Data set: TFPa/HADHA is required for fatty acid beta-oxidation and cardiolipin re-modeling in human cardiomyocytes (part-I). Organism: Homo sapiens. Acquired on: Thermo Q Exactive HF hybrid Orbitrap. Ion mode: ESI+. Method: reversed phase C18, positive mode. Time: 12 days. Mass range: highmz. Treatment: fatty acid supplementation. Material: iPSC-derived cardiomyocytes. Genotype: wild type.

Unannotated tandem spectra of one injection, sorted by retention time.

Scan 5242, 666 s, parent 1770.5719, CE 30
```
(81.070, 4%)
(83.085, 4%)
(95.086, 7%)
(109.101, 3%)
(304.219, 4%)
(605.549, 5%)
(627.532, 5%)
(857.751, 5%)
(883.772, 67%)
(884.776, 66%)
(909.788, 100%)
(910.791, 100%)
(935.805, 16%)
(936.806, 17%)
```

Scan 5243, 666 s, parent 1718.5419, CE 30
```
(81.070, 5%)
(83.085, 5%)
(85.101, 3%)
(95.085, 6%)
(98.193, 3%)
(304.210, 6%)
(579.531, 6%)
(599.495, 3%)
(601.516, 7%)
(627.533, 3%)
(857.756, 53%)
(858.760, 49%)
(883.772, 98%)
(884.775, 100%)
```

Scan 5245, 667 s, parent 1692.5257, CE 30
```
(244.869, 3%)
(304.207, 18%)
(346.469, 3%)
(418.019, 3%)
(433.699, 3%)
(450.117, 4%)
(481.187, 3%)
(573.485, 6%)
(601.517, 5%)
(700.518, 3%)
(710.449, 5%)
(857.756, 100%)
(858.759, 95%)
(1167.215, 5%)
```

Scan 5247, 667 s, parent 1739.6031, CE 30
```
(71.085, 22%)
(81.070, 32%)
(83.086, 24%)
(95.086, 43%)
(97.101, 20%)
(109.101, 25%)
(551.503, 23%)
(577.518, 70%)
(578.522, 38%)
(579.535, 91%)
(580.538, 48%)
(603.539, 20%)
(605.549, 100%)
(606.553, 54%)
```

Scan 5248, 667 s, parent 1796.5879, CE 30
```
(81.070, 5%)
(83.086, 7%)
(95.085, 8%)
(304.224, 6%)
(605.550, 7%)
(625.514, 6%)
(627.530, 8%)
(653.542, 5%)
(883.772, 20%)
(884.775, 17%)
(909.788, 100%)
(910.791, 96%)
(935.804, 36%)
(936.806, 42%)
```

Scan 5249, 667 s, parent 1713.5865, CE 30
```
(71.086, 15%)
(81.070, 18%)
(85.101, 12%)
(95.086, 30%)
(109.101, 12%)
(304.207, 14%)
(551.503, 44%)
(552.506, 16%)
(577.520, 46%)
(578.521, 28%)
(579.535, 100%)
(580.540, 50%)
(605.549, 43%)
(606.552, 24%)
```

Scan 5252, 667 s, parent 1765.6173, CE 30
```
(81.070, 18%)
(83.086, 14%)
(95.086, 28%)
(97.102, 17%)
(109.101, 14%)
(577.519, 41%)
(578.522, 21%)
(579.535, 42%)
(580.539, 20%)
(603.534, 45%)
(604.535, 25%)
(605.550, 100%)
(606.555, 51%)
(631.567, 14%)
```

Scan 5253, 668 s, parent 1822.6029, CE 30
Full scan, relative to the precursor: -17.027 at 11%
```
(81.070, 8%)
(95.086, 7%)
(161.757, 4%)
(304.196, 6%)
(304.228, 5%)
(625.515, 7%)
(735.541, 4%)
(883.772, 6%)
(909.789, 64%)
(910.790, 60%)
(935.802, 92%)
(936.808, 100%)
(961.810, 20%)
(962.820, 37%)
```

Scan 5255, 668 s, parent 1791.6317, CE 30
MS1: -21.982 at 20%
```
(81.070, 27%)
(83.086, 11%)
(95.086, 36%)
(109.101, 11%)
(121.101, 9%)
(304.228, 9%)
(577.518, 30%)
(579.534, 10%)
(603.534, 79%)
(604.538, 40%)
(605.549, 100%)
(606.551, 52%)
(631.566, 51%)
(632.570, 22%)
```

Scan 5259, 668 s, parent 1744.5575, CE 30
```
(71.086, 5%)
(95.086, 7%)
(304.201, 4%)
(577.516, 4%)
(579.532, 5%)
(599.499, 4%)
(601.513, 4%)
(627.530, 4%)
(857.753, 18%)
(858.760, 16%)
(883.772, 100%)
(884.775, 95%)
(909.787, 48%)
(910.790, 49%)
```

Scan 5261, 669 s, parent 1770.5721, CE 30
```
(81.070, 5%)
(95.086, 5%)
(101.195, 4%)
(304.226, 4%)
(601.517, 4%)
(605.550, 5%)
(625.517, 4%)
(627.537, 8%)
(883.772, 61%)
(884.776, 58%)
(909.788, 86%)
(910.791, 100%)
(935.805, 10%)
(936.808, 12%)
```

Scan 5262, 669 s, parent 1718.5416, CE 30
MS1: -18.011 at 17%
```
(83.086, 2%)
(304.199, 9%)
(579.532, 4%)
(599.499, 3%)
(601.516, 8%)
(602.520, 2%)
(694.800, 3%)
(710.372, 3%)
(857.760, 47%)
(858.762, 42%)
(883.575, 2%)
(883.772, 97%)
(884.590, 4%)
(884.775, 100%)
```

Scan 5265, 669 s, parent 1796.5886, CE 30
```
(81.070, 5%)
(95.086, 5%)
(101.195, 4%)
(304.218, 12%)
(605.547, 8%)
(625.516, 8%)
(627.529, 11%)
(713.336, 4%)
(883.775, 20%)
(884.776, 14%)
(909.786, 94%)
(910.791, 100%)
(935.803, 44%)
(936.808, 37%)
```

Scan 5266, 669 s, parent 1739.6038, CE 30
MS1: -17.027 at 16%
```
(95.086, 27%)
(109.101, 18%)
(304.194, 48%)
(304.235, 24%)
(577.518, 93%)
(578.516, 25%)
(579.536, 100%)
(580.535, 21%)
(603.529, 20%)
(605.547, 68%)
(606.549, 58%)
(710.319, 17%)
(1116.116, 16%)
(1658.543, 19%)
```

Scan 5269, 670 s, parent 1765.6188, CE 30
```
(95.086, 19%)
(266.283, 17%)
(271.380, 14%)
(304.224, 73%)
(322.555, 15%)
(437.054, 14%)
(577.519, 33%)
(579.533, 59%)
(603.537, 29%)
(604.536, 54%)
(605.548, 100%)
(606.557, 30%)
(646.901, 14%)
(1350.944, 17%)
```

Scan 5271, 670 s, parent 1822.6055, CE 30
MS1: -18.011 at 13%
```
(81.325, 5%)
(95.085, 6%)
(291.709, 5%)
(304.210, 39%)
(625.504, 10%)
(713.378, 8%)
(883.778, 6%)
(909.790, 59%)
(910.791, 62%)
(935.806, 93%)
(936.807, 100%)
(940.036, 7%)
(961.822, 24%)
(962.809, 27%)
```

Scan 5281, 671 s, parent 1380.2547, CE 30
```
(304.223, 23%)
(361.311, 8%)
(471.270, 7%)
(491.872, 7%)
(543.948, 7%)
(711.104, 10%)
(727.633, 100%)
```

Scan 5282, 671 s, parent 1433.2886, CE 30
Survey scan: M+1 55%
```
(95.012, 6%)
(101.014, 6%)
(221.965, 6%)
(304.205, 32%)
(492.773, 8%)
(559.870, 8%)
(727.632, 85%)
(728.641, 100%)
(954.076, 8%)
(1090.852, 8%)
(1307.639, 8%)
```

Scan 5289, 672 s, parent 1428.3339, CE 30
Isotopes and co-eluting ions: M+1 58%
```
(128.946, 17%)
(147.116, 25%)
(304.194, 65%)
(367.336, 100%)
(368.339, 26%)
(492.750, 21%)
(710.248, 24%)
(899.440, 21%)
(1158.570, 22%)
(1360.916, 22%)
```

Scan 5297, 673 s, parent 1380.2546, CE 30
```
(304.189, 14%)
(304.230, 18%)
(328.256, 5%)
(361.307, 9%)
(362.312, 6%)
(557.027, 6%)
(710.772, 6%)
(727.638, 100%)
(728.640, 92%)
(849.068, 5%)
(1156.776, 6%)
(1244.763, 5%)
```

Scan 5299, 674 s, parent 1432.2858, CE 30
```
(240.289, 5%)
(304.198, 13%)
(304.236, 10%)
(361.308, 19%)
(389.889, 5%)
(727.635, 83%)
(728.637, 100%)
(821.852, 5%)
(941.514, 5%)
```

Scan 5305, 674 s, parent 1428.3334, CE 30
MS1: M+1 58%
```
(161.132, 23%)
(304.188, 55%)
(304.228, 66%)
(367.336, 100%)
(368.339, 36%)
(454.882, 24%)
(713.120, 43%)
(1076.707, 25%)
```

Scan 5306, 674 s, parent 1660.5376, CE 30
```
(87.082, 9%)
(119.619, 9%)
(169.670, 10%)
(216.630, 10%)
(240.296, 10%)
(304.203, 53%)
(522.187, 10%)
(586.913, 12%)
(841.759, 100%)
(842.773, 87%)
(867.775, 43%)
(868.774, 41%)
(1001.306, 11%)
(1495.466, 12%)
```

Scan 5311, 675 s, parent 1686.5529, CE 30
```
(124.256, 6%)
(265.911, 6%)
(296.733, 6%)
(304.193, 24%)
(304.235, 11%)
(423.540, 6%)
(712.921, 6%)
(761.797, 6%)
(762.112, 6%)
(841.756, 71%)
(842.764, 57%)
(867.776, 95%)
(868.781, 100%)
(894.785, 6%)
```

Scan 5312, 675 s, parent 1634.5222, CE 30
```
(71.086, 8%)
(76.630, 8%)
(93.732, 10%)
(246.217, 8%)
(304.196, 29%)
(304.232, 10%)
(710.292, 11%)
(769.828, 9%)
(815.737, 58%)
(816.747, 53%)
(841.765, 97%)
(842.765, 100%)
(1282.023, 9%)
(1497.267, 8%)
```

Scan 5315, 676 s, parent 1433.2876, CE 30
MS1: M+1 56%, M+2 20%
```
(107.977, 14%)
(240.077, 18%)
(304.221, 72%)
(326.865, 17%)
(467.345, 20%)
(727.632, 100%)
(728.636, 80%)
```

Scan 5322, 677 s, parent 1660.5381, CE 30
```
(148.178, 5%)
(243.557, 5%)
(260.889, 5%)
(304.217, 21%)
(568.085, 5%)
(603.751, 5%)
(815.742, 10%)
(816.737, 8%)
(841.760, 96%)
(842.763, 100%)
(867.778, 31%)
(868.782, 34%)
(1592.421, 5%)
(1631.537, 5%)
```

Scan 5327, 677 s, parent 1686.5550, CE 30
```
(90.243, 6%)
(122.423, 7%)
(208.437, 7%)
(304.215, 31%)
(351.364, 7%)
(654.330, 7%)
(710.271, 7%)
(710.403, 10%)
(841.763, 69%)
(842.756, 67%)
(867.775, 100%)
(868.779, 93%)
(1039.802, 7%)
(1568.541, 8%)
```

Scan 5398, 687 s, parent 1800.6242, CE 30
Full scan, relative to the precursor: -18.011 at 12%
```
(83.085, 7%)
(95.085, 7%)
(99.780, 6%)
(137.132, 6%)
(304.194, 18%)
(304.234, 14%)
(713.342, 8%)
(800.809, 6%)
(885.788, 8%)
(886.789, 9%)
(911.807, 100%)
(912.806, 99%)
(937.819, 47%)
(938.831, 44%)
```

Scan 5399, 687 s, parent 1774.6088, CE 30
```
(84.528, 5%)
(95.085, 4%)
(141.151, 5%)
(166.683, 5%)
(181.198, 5%)
(201.432, 5%)
(304.218, 21%)
(717.586, 5%)
(885.787, 54%)
(886.789, 63%)
(889.194, 6%)
(911.803, 88%)
(912.809, 100%)
(1621.511, 6%)
```

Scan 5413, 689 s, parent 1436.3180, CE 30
```
(110.014, 7%)
(232.016, 6%)
(285.996, 5%)
(304.226, 25%)
(312.934, 5%)
(361.307, 100%)
(362.312, 10%)
(627.175, 6%)
(723.734, 6%)
(776.518, 7%)
(1050.975, 6%)
```

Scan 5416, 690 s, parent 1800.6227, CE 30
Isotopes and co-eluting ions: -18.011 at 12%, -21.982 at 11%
```
(100.818, 6%)
(104.068, 5%)
(113.870, 5%)
(156.249, 5%)
(188.757, 6%)
(304.227, 19%)
(574.992, 6%)
(885.783, 11%)
(886.786, 10%)
(911.805, 93%)
(912.804, 100%)
(937.807, 38%)
(938.830, 44%)
(1038.899, 7%)
```

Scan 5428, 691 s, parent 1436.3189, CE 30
```
(81.070, 3%)
(121.101, 3%)
(304.217, 13%)
(346.339, 3%)
(361.307, 100%)
(362.311, 30%)
(729.646, 15%)
(730.656, 14%)
(1375.538, 3%)
```

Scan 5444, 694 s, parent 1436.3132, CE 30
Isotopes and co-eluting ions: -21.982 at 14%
```
(81.069, 3%)
(147.117, 2%)
(361.308, 17%)
(362.311, 4%)
(729.652, 97%)
(730.655, 100%)
```

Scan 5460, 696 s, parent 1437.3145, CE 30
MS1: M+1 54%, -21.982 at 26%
```
(81.069, 4%)
(147.117, 2%)
(304.212, 3%)
(361.308, 18%)
(362.313, 5%)
(369.352, 2%)
(729.652, 95%)
(730.655, 100%)
```

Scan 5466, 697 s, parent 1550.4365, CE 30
```
(91.611, 10%)
(104.469, 13%)
(106.505, 10%)
(137.277, 10%)
(158.126, 10%)
(282.160, 12%)
(304.189, 14%)
(304.223, 31%)
(710.340, 18%)
(838.201, 12%)
(843.771, 100%)
(844.785, 89%)
(898.095, 11%)
(999.121, 12%)
```

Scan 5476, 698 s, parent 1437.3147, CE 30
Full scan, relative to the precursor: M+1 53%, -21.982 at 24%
```
(81.069, 4%)
(361.308, 21%)
(362.311, 7%)
(369.352, 2%)
(729.651, 100%)
(730.655, 100%)
```

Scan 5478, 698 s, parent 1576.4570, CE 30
```
(85.052, 14%)
(100.866, 15%)
(304.192, 36%)
(304.232, 29%)
(314.319, 14%)
(325.764, 14%)
(342.685, 15%)
(345.304, 15%)
(349.594, 14%)
(400.974, 14%)
(710.322, 22%)
(869.790, 86%)
(870.801, 100%)
(1501.160, 17%)
```

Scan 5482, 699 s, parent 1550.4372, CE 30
```
(225.185, 9%)
(304.201, 34%)
(304.237, 10%)
(307.804, 9%)
(376.217, 9%)
(843.777, 72%)
(844.784, 100%)
(1545.738, 10%)
```

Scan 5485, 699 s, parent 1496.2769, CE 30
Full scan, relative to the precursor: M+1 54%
```
(72.936, 20%)
(80.948, 100%)
(82.945, 40%)
(293.257, 20%)
(757.925, 23%)
(793.492, 22%)
```

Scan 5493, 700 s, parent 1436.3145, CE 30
```
(81.069, 3%)
(304.210, 4%)
(361.308, 17%)
(362.311, 4%)
(729.652, 97%)
(730.655, 100%)
```

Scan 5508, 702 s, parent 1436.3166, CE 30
```
(97.900, 3%)
(151.157, 3%)
(219.994, 3%)
(247.847, 3%)
(304.222, 11%)
(361.307, 17%)
(362.312, 3%)
(403.851, 3%)
(729.654, 48%)
(730.517, 5%)
(730.654, 100%)
(731.656, 46%)
(795.076, 3%)
(914.539, 4%)
```

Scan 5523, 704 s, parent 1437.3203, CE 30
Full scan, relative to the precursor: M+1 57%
```
(81.069, 4%)
(109.101, 3%)
(125.922, 3%)
(128.884, 3%)
(304.233, 6%)
(361.308, 17%)
(362.311, 4%)
(729.653, 95%)
(730.655, 100%)
(804.351, 3%)
(826.728, 3%)
```

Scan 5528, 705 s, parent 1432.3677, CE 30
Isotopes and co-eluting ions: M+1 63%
```
(76.882, 13%)
(136.846, 11%)
(146.841, 12%)
(161.133, 16%)
(251.780, 12%)
(304.201, 62%)
(369.351, 100%)
(370.354, 27%)
(631.526, 12%)
(656.294, 12%)
(1209.260, 15%)
(1423.709, 12%)
```

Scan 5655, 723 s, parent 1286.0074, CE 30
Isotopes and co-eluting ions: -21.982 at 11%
```
(101.959, 1%)
(142.884, 4%)
(304.198, 4%)
(710.772, 2%)
(917.664, 53%)
(1201.774, 1%)
(1286.007, 100%)
```

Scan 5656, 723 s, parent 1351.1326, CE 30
```
(88.112, 100%)
(304.209, 8%)
```

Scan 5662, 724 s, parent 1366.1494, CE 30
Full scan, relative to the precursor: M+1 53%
```
(102.128, 100%)
(304.222, 17%)
(341.990, 5%)
(426.687, 5%)
(611.394, 5%)
(710.409, 6%)
(938.360, 5%)
```

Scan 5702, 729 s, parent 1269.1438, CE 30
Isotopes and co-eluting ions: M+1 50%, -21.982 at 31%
```
(84.971, 4%)
(176.821, 4%)
(304.214, 18%)
(669.084, 4%)
(710.448, 7%)
(1269.146, 100%)
```

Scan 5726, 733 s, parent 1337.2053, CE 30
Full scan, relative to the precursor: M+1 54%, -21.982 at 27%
```
(85.915, 3%)
(138.908, 3%)
(190.153, 3%)
(190.907, 4%)
(304.218, 16%)
(437.754, 3%)
(498.227, 4%)
(642.173, 3%)
(752.803, 3%)
(1113.451, 3%)
(1232.301, 3%)
(1268.256, 4%)
(1337.208, 100%)
```

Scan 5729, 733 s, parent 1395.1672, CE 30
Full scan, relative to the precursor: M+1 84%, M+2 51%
```
(80.948, 100%)
(301.035, 4%)
(304.202, 19%)
(624.330, 4%)
(634.708, 4%)
```

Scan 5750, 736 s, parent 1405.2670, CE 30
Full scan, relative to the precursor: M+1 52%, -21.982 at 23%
```
(162.127, 3%)
(304.203, 17%)
(399.899, 3%)
(904.617, 5%)
(1076.386, 4%)
(1405.273, 100%)
```

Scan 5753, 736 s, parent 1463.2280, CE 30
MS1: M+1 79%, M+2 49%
```
(80.948, 100%)
(163.020, 5%)
(304.195, 7%)
(304.227, 7%)
(594.049, 6%)
(710.598, 6%)
```

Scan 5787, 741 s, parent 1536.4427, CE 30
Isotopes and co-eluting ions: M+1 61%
```
(79.054, 24%)
(81.070, 100%)
(93.070, 24%)
(95.085, 91%)
(107.085, 52%)
(109.101, 44%)
(121.101, 24%)
(123.117, 25%)
(149.133, 21%)
(271.525, 12%)
(304.224, 35%)
(371.804, 13%)
(1288.352, 13%)
(1467.190, 12%)
```
